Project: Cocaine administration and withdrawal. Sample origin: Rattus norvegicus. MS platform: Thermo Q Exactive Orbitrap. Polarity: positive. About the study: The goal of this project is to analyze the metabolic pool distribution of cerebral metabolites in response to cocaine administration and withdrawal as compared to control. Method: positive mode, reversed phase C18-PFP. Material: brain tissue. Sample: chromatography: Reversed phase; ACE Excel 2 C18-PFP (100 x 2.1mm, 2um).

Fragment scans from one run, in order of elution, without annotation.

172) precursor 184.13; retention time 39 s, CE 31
peaks:
  - [86.14, 100]
  - [125.08, 25]
  - [60.15, 13]
  - [87.13, 5]
  - [166.15, 3]

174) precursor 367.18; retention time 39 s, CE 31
peaks:
  - [184.06, 100]
  - [104.12, 82]
  - [198.09, 32]

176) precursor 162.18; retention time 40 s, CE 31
peaks:
  - [103.09, 100]
  - [60.14, 94]
  - [102.26, 32]
  - [85.05, 7]
  - [104.10, 4]
  - [61.24, 4]

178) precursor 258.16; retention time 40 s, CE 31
peaks:
  - [104.10, 100]

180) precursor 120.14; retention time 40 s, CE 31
peaks:
  - [102.06, 100]
  - [74.12, 96]

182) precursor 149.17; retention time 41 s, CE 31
peaks:
  - [130.06, 100]
  - [102.13, 19]
  - [131.09, 14]

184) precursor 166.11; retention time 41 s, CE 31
peaks:
  - [75.07, 100]
  - [149.03, 72]
  - [74.11, 34]
  - [56.18, 7]
  - [131.06, 6]
  - [147.94, 6]
  - [102.10, 4]
  - [120.02, 3]

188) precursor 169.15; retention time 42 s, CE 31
peaks:
  - [78.09, 100]
  - [152.06, 70]
  - [74.09, 39]
  - [151.09, 26]
  - [77.12, 18]
  - [134.10, 7]
  - [56.13, 7]
  - [102.07, 5]
  - [75.17, 3]
  - [123.13, 3]

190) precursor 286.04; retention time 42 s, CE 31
peaks:
  - [268.01, 100]

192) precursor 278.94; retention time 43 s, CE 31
peaks:
  - [260.96, 100]
  - [243.08, 16]
  - [204.91, 2]
  - [225.05, 2]

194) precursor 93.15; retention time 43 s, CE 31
peaks:
  - [75.18, 100]
  - [57.11, 8]

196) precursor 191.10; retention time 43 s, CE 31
peaks:
  - [93.20, 100]
  - [99.01, 6]
  - [75.11, 4]

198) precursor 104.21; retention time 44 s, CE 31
peaks:
  - [86.06, 100]
  - [58.12, 54]

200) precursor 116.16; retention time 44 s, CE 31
peaks:
  - [70.09, 100]
  - [71.15, 2]

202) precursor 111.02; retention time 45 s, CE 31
peaks:
  - [83.01, 100]
  - [69.22, 79]
  - [93.14, 61]
  - [82.13, 46]
  - [84.05, 19]
  - [55.44, 10]

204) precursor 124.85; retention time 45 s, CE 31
peaks:
  - [97.15, 100]
  - [107.20, 87]
  - [82.13, 52]
  - [106.20, 50]
  - [81.17, 47]
  - [96.11, 37]
  - [83.15, 21]
  - [69.15, 20]
  - [68.14, 16]
  - [125.02, 16]
  - [57.17, 14]
  - [94.10, 10]
  - [108.11, 10]
  - [66.70, 8]

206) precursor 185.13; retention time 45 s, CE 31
peaks:
  - [93.04, 100]
  - [167.15, 8]
  - [86.13, 7]
  - [110.16, 6]
  - [75.16, 5]
  - [139.09, 5]
  - [125.16, 2]

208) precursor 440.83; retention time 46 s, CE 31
peaks:
  - [423.01, 100]
  - [260.91, 89]
  - [341.88, 61]
  - [278.72, 52]
  - [324.85, 34]
  - [422.40, 14]
  - [342.73, 13]
  - [386.79, 6]
  - [331.91, 4]
  - [162.91, 4]
  - [387.40, 3]
  - [224.55, 3]
  - [424.03, 2]

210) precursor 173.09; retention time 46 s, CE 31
peaks:
  - [99.10, 100]
  - [154.98, 2]

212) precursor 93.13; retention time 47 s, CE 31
peaks:
  - [75.14, 100]
  - [57.13, 8]

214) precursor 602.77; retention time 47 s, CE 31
peaks:
  - [486.74, 100]
  - [325.05, 68]
  - [584.84, 37]
  - [422.85, 31]
  - [504.65, 25]
  - [485.79, 17]
  - [261.04, 12]
  - [503.76, 11]
  - [441.01, 9]
  - [324.44, 8]
  - [342.30, 6]
  - [301.27, 6]
  - [302.25, 5]
  - [343.10, 4]

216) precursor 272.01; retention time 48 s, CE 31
peaks:
  - [254.89, 100]
  - [93.08, 5]

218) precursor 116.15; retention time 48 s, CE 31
peaks:
  - [70.11, 100]

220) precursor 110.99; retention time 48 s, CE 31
peaks:
  - [83.19, 100]
  - [69.19, 80]
  - [93.16, 80]
  - [67.11, 24]
  - [81.99, 14]
  - [101.19, 11]
  - [92.43, 11]
  - [111.19, 11]
  - [68.24, 3]
  - [55.12, 3]
  - [70.19, 2]
  - [65.14, 2]

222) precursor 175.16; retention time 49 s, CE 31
peaks:
  - [112.08, 100]
  - [129.00, 75]
  - [157.07, 26]
  - [158.10, 3]
  - [70.21, 3]
  - [115.09, 3]
  - [116.11, 2]

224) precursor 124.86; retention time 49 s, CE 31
peaks:
  - [107.20, 100]
  - [97.18, 88]
  - [80.50, 23]
  - [106.07, 23]
  - [69.13, 23]
  - [96.21, 19]
  - [81.18, 15]
  - [82.18, 13]
  - [125.07, 13]
  - [57.06, 12]
  - [108.19, 12]
  - [68.14, 11]
  - [83.15, 10]
  - [79.15, 8]

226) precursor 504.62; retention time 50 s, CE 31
peaks:
  - [324.89, 100]
  - [486.68, 80]
  - [288.93, 7]
  - [325.52, 5]
  - [283.24, 5]
  - [406.24, 4]
  - [475.35, 3]
  - [487.44, 3]
  - [343.35, 3]
  - [342.25, 2]

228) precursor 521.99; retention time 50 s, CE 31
peaks:
  - [486.67, 100]
  - [324.91, 56]
  - [504.70, 14]
  - [485.56, 8]
  - [342.80, 6]
  - [503.95, 4]

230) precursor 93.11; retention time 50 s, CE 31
peaks:
  - [75.16, 100]
  - [57.14, 8]

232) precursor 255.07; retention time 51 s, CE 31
peaks:
  - [123.05, 100]
